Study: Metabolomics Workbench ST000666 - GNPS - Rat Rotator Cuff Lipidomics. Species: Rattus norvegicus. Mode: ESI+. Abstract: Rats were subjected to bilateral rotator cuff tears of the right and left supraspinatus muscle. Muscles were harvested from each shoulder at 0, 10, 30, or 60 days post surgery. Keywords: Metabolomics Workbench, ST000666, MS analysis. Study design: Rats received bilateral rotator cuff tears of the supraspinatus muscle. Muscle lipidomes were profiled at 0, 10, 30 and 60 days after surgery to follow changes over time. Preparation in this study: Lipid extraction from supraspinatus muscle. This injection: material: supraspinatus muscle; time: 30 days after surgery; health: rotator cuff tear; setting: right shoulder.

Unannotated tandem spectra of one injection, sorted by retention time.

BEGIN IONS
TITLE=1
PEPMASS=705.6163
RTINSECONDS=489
59.063 134
407.313 59
408.321 91
600.516 60
629.552 247
647.557 47
650.636 59
664.580 44
668.536 115
668.595 963
683.524 999
688.560 46
END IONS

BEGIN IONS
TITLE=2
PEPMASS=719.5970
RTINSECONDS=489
59.063 272
184.072 51
319.195 93
407.318 131
408.322 169
600.510 138
629.551 207
629.608 57
647.569 58
650.644 55
659.489 104
668.538 157
668.598 999
683.523 897
688.553 64
705.541 122
705.593 555
705.674 732
END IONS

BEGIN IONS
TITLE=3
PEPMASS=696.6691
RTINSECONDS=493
282.276 94
309.332 73
310.312 171
327.341 106
339.290 117
341.301 185
343.314 108
367.289 52
581.529 75
593.549 112
593.597 370
605.543 540
622.595 140
622.619 336
633.628 194
640.570 203
640.618 999
651.487 98
651.537 857
651.645 922
651.696 144
696.679 66
END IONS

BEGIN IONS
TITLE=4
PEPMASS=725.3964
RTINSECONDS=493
265.278 124
282.277 114
310.307 100
575.553 88
581.549 271
593.552 181
593.597 483
605.541 278
622.614 212
633.631 100
640.526 136
640.619 981
640.667 111
651.532 999
651.649 840
651.673 135
665.011 161
696.519 105
696.564 863
696.652 396
696.680 166
725.402 580
END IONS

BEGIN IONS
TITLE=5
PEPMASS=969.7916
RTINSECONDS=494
59.063 25
810.690 29
828.698 27
850.676 337
886.603 40
886.746 420
969.788 999
END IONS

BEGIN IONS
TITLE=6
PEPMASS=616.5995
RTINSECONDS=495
238.257 40
250.255 187
252.275 50
262.253 261
264.269 128
268.259 51
268.275 60
314.280 46
557.164 136
581.544 139
586.568 38
586.600 51
598.594 115
599.576 64
616.604 999
END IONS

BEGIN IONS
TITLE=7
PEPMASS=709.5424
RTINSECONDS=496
405.298 82
407.316 330
409.330 119
599.505 309
616.173 42
617.547 46
666.568 52
666.643 61
687.566 96
692.662 61
704.580 999
709.536 210
END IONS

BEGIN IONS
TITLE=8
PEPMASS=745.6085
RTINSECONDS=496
59.063 86
184.070 66
405.304 87
407.316 323
409.334 105
599.506 279
604.534 100
617.536 41
621.493 43
666.568 62
692.672 90
704.584 999
709.545 378
709.615 41
745.601 472
END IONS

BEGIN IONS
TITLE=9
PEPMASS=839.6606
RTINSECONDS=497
184.073 121
393.336 42
655.620 106
656.623 257
698.615 160
776.651 109
779.611 247
780.615 590
784.586 999
821.705 49
END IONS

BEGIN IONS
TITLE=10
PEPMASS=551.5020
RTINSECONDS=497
239.236 21
551.508 999
END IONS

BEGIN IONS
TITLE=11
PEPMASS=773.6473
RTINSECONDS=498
184.071 67
240.269 88
262.253 151
264.268 110
389.306 999
551.499 154
551.634 355
614.622 144
628.610 174
629.550 105
632.634 639
646.547 84
646.613 487
646.653 47
755.644 169
773.648 845
END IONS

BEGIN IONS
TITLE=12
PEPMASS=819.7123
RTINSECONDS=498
184.074 999
761.587 43
797.691 60
815.701 426
819.709 539
END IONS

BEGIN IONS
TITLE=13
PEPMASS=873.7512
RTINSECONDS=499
184.073 225
815.702 999
841.719 566
873.757 382
END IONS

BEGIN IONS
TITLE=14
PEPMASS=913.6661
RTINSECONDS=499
184.072 31
556.346 26
794.576 18
797.695 18
815.703 352
841.719 52
873.754 136
913.671 999
END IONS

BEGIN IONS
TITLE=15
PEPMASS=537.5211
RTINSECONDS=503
217.018 999
385.273 41
411.046 182
537.524 179
END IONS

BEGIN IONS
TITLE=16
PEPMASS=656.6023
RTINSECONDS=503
356.290 45
382.303 80
383.309 85
384.319 50
551.493 101
579.534 667
619.528 999
END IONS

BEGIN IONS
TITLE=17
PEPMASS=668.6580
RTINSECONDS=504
340.293 50
356.286 51
382.300 86
383.307 120
384.320 49
385.324 46
551.493 92
579.532 356
619.526 588
633.573 97
650.646 52
656.570 999
656.643 64
END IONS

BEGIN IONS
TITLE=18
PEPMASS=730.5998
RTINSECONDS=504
339.287 40
367.322 105
389.305 104
409.332 41
580.544 44
625.515 63
645.539 55
670.614 999
681.580 95
695.561 378
699.597 200
713.566 40
716.618 242
END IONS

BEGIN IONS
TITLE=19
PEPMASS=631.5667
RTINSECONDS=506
252.269 93
253.272 66
264.269 999
265.272 751
282.280 162
283.283 118
601.611 113
605.608 237
613.612 403
623.614 47
629.631 45
END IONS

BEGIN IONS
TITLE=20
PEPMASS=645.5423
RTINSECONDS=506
252.268 14
253.272 9
264.270 148
265.273 114
282.279 22
283.283 15
601.611 10
613.613 35
631.558 16
631.624 210
645.548 999
END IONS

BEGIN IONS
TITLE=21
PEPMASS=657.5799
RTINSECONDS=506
252.269 116
264.269 999
282.280 164
612.604 112
630.620 414
657.583 232
END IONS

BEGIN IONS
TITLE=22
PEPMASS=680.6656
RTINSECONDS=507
263.237 63
379.284 75
381.300 451
383.316 599
407.317 801
409.332 290
575.505 999
603.536 126
657.583 44
659.522 40
663.558 46
680.661 98
END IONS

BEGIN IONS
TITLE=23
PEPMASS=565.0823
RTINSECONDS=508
195.036 482
237.083 292
329.006 134
371.055 999
565.083 58
END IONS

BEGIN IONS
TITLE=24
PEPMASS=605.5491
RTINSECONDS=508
217.017 13
252.270 16
264.269 168
265.272 60
282.278 24
283.282 7
371.055 8
411.046 12
586.592 20
587.595 20
603.645 8
605.553 999
END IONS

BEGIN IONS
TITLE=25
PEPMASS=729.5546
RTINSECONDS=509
339.287 50
341.306 55
383.316 178
599.500 48
605.553 414
630.610 47
640.592 71
644.474 55
644.594 999
704.584 446
704.659 44
729.563 862
END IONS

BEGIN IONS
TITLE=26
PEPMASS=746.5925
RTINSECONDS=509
184.073 133
282.280 46
383.311 51
430.334 105
599.510 31
605.549 233
630.619 38
644.594 449
704.582 266
711.552 37
729.560 739
746.596 999
END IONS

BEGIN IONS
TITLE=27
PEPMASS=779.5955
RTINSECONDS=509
183.066 26
184.074 45
430.337 71
448.350 31
605.551 93
644.596 144
704.580 47
729.565 212
746.598 543
779.599 999
END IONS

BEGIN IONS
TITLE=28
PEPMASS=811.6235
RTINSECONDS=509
183.065 20
184.073 31
197.081 29
235.097 17
617.183 22
729.559 38
746.597 56
747.570 22
761.590 20
779.599 362
793.618 275
811.624 999
END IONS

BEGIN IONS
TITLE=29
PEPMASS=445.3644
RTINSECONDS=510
139.075 55
165.092 55
175.148 44
195.035 103
387.290 626
407.176 54
407.268 40
407.317 999
407.374 61
445.371 162
END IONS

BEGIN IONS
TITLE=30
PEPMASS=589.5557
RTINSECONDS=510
165.093 22
195.037 32
197.082 23
201.046 48
307.299 42
385.348 38
387.288 371
395.086 34
407.315 502
407.367 31
427.355 59
445.286 32
445.370 156
445.402 27
589.554 999
END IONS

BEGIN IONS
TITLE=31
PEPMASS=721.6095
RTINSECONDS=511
59.063 68
671.561 120
671.610 199
685.536 999
721.605 239
END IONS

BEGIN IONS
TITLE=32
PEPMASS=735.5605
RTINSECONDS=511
184.073 98
671.564 135
671.615 128
685.538 999
721.511 112
721.598 665
735.565 582
END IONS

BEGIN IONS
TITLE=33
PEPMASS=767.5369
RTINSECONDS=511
184.072 128
626.520 47
671.564 111
671.611 128
685.536 880
721.510 100
721.598 498
735.561 999
END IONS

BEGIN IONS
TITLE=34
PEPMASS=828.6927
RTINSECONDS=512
184.073 130
626.524 50
648.651 63
671.562 92
671.613 66
685.537 542
687.629 999
721.507 57
721.591 269
735.560 588
767.536 106
767.579 170
768.580 63
810.710 150
END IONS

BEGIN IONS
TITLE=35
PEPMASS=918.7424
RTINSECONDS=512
668.630 191
792.625 291
829.717 210
851.700 999
END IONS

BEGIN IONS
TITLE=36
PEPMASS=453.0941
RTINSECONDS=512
217.016 225
259.065 999
350.886 55
453.092 122
END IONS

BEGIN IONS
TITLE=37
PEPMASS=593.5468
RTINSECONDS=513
195.036 54
217.020 126
259.066 437
453.097 87
593.552 999
END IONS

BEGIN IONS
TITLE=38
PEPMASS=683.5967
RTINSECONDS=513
313.275 198
327.291 94
341.306 91
355.323 180
593.551 999
628.537 288
628.572 62
628.592 112
628.639 46
665.589 60
683.598 501
END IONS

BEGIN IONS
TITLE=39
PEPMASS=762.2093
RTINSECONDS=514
184.073 61
281.052 43
299.062 123
355.071 47
359.029 70
415.038 55
429.090 88
503.110 127
758.222 999
758.567 63
END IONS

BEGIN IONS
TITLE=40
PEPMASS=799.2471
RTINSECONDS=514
59.064 63
184.074 65
217.018 591
299.061 53
411.046 999
503.106 68
587.058 187
605.075 288
758.224 656
758.570 43
761.589 212
762.221 516
762.594 223
781.090 92
799.248 481
END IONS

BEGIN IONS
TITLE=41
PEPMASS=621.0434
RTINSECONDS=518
252.268 70
253.272 94
264.268 703
265.272 999
266.275 392
282.279 98
283.282 133
284.285 61
324.908 48
342.918 68
427.011 298
445.023 394
590.616 90
602.614 352
603.030 377
621.041 693
END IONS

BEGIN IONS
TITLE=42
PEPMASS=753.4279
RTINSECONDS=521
184.072 106
379.397 40
407.314 108
409.332 198
433.333 130
435.347 136
599.505 78
618.622 125
627.534 225
648.631 92
688.619 427
715.586 99
732.562 466
732.614 999
753.427 787
END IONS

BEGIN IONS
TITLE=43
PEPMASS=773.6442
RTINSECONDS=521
59.063 99
184.073 116
379.386 36
407.313 40
409.331 36
433.325 35
618.622 40
627.531 102
648.615 34
688.621 223
715.583 50
732.554 147
732.614 511
753.428 799
753.565 312
753.633 73
773.636 999
END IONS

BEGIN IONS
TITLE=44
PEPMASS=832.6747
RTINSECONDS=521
184.073 178
185.076 13
195.035 18
575.500 12
627.534 12
649.521 19
688.623 23
732.555 14
732.608 28
753.428 56
753.552 18
773.625 261
797.667 12
815.674 13
832.682 999
END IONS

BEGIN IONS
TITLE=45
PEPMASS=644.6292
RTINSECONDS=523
250.252 63
252.268 47
262.252 210
264.268 549
282.279 73
597.490 127
600.606 89
618.619 999
626.625 56
636.630 159
644.633 762
END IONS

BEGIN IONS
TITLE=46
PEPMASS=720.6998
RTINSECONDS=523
59.063 106
184.072 54
262.253 131
407.315 49
421.330 199
423.346 218
579.534 98
587.507 45
601.516 215
618.618 159
626.619 57
644.634 736
662.547 322
662.645 77
684.626 999
703.599 64
720.696 668
END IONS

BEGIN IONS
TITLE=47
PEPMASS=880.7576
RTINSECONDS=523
184.071 41
407.312 28
421.329 173
423.346 190
435.346 38
551.504 140
579.532 63
589.483 207
601.519 205
615.538 64
618.621 61
626.615 35
644.635 348
662.546 129
662.653 58
684.628 424
703.596 49
720.616 611
720.699 370
721.601 72
845.726 92
880.751 999
END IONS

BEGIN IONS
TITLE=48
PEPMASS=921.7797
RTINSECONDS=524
184.071 34
491.374 47
577.519 123
589.483 112
615.500 154
747.612 110
853.724 31
871.738 159
902.739 38
906.776 756
921.780 999
END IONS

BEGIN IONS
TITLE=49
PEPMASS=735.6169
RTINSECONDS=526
184.073 339
185.076 57
445.023 46
547.472 999
617.181 51
END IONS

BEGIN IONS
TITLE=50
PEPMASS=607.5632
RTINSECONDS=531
573.487 999
577.424 72
577.518 451
607.564 710
END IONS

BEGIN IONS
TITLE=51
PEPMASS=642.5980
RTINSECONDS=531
341.305 81
573.485 458
577.519 242
607.564 999
642.602 63
END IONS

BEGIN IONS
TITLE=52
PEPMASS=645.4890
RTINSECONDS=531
313.276 42
341.309 81
573.490 324
577.516 132
607.563 999
645.487 102
END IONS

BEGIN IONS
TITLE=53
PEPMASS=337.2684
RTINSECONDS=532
67.060 20
135.120 86
163.145 32
192.933 34
279.090 269
295.041 170
337.272 999
END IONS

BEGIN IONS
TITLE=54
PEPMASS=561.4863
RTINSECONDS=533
149.136 27
194.091 52
201.046 21
215.113 44
271.007 37
279.093 62
295.034 39
319.262 93
337.231 41
337.275 245
561.492 999
END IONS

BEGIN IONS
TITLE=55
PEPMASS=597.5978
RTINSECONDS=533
149.130 72
219.055 48
263.238 52
279.091 40
295.035 46
311.258 52
337.276 315
561.445 102
561.487 999
561.558 89
561.605 114
567.846 51
END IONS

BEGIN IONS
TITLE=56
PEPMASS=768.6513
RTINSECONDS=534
265.256 45
407.316 195
408.317 266
409.331 370
410.335 529
411.348 207
412.351 364
423.382 42
435.346 127
436.351 147
575.507 52
576.509 242
603.534 121
604.537 901
627.533 271
633.638 76
709.617 999
709.699 871
END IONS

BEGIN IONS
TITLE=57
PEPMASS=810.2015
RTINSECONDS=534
184.073 86
341.302 54
407.315 88
408.318 105
409.333 123
410.335 201
411.346 97
412.353 109
423.381 49
436.348 63
576.497 75
576.509 36
603.534 66
604.538 422
616.174 876
627.534 456
709.617 538
709.699 416
768.558 407
768.595 141
768.658 77
810.205 999
END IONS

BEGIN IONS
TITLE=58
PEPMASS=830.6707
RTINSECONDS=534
184.073 393
409.331 46
410.330 53
557.172 49
576.499 43
604.537 176
616.178 999
627.530 200
689.645 757
709.617 285
709.702 187
768.561 279
770.592 116
809.585 42
810.199 822
810.598 96
END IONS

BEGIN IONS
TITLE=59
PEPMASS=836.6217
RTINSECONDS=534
184.073 157
514.353 41
616.175 199
627.533 50
689.641 445
709.617 50
709.707 43
810.209 169
830.569 141
830.697 999
836.614 178
END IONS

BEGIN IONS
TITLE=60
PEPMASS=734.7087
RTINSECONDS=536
184.073 189
263.237 69
407.316 421
409.332 219
435.347 855
437.363 999
439.378 59
461.361 61
463.377 175
545.459 50
547.472 51
573.489 204
579.536 137
601.519 857
616.176 63
629.550 633
658.650 127
659.597 341
672.627 469
694.635 111
717.603 240
734.708 93
END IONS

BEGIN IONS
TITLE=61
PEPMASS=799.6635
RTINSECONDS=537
184.072 72
407.316 161
409.334 64
435.346 341
437.361 384
463.380 56
573.485 46
601.517 350
629.549 249
717.607 58
734.561 88
734.630 999
799.657 151
END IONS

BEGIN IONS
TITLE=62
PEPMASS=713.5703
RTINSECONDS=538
429.303 33
587.504 30
631.494 182
699.495 51
699.595 709
713.571 999
END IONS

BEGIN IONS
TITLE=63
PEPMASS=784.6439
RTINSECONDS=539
184.073 632
185.076 42
463.379 109
487.379 40
597.489 64
601.522 54
699.596 96
713.570 372
739.585 999
767.621 71
END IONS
